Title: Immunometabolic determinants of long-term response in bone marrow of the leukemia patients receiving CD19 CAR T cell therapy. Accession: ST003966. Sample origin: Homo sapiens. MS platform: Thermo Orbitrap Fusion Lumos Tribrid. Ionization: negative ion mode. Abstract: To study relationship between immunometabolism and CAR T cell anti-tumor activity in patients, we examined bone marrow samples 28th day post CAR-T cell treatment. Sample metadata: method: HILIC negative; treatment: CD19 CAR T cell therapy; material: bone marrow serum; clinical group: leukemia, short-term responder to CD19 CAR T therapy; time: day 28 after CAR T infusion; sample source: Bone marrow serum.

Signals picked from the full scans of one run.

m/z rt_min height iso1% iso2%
129.0557 3.46 6.6e5 - -
766.5396 3.47 6.6e4 - -
281.0893 3.48 2.3e5 - -
288.0088 3.48 2.2e5 - -
288.0185 3.48 7.6e4 - -
295.0516 3.48 6.3e4 - -
125.0356 3.48 6.0e4 - -
87.0451 3.49 3.1e5 - -
474.9646 3.49 1.1e5 32 -
317.0993 3.49 8.6e4 - -
185.0222 3.50 7.3e4 - -
287.9841 3.50 6.7e4 - -
762.5094 3.51 6.7e4 - -
258.9918 3.54 3.3e5 - -
290.9972 3.54 6.2e4 - -
257.2393 3.55 6.8e4 - -
215.1288 3.55 6.7e4 - -
135.0663 3.55 6.0e4 - -
160.0404 3.56 1.2e5 - -
193.0254 3.56 6.0e4 - -
204.9424 3.57 7.3e4 - -
287.9755 3.58 7.7e4 - -
186.0105 3.58 6.8e4 - -
99.0087 3.59 3.0e5 - -
263.9498 3.59 1.4e5 - -
299.0750 3.59 7.1e4 - -
325.0831 3.59 6.3e4 - -
147.0122 3.61 8.1e4 - -
201.0340 3.62 1.9e5 - -
225.0629 3.62 9.7e4 - -
341.1104 3.62 9.6e4 - -
407.2806 3.63 2.6e5 30 -
161.9356 3.63 1.5e5 - -
738.5093 3.63 6.7e4 - -
179.0382 3.66 2.3e5 - -
124.0403 3.67 2.5e5 - -
93.0346 3.67 1.6e5 - -
134.8652 3.67 6.0e4 - -
138.9875 3.68 7.3e4 - -
163.0612 3.70 1.4e5 - -
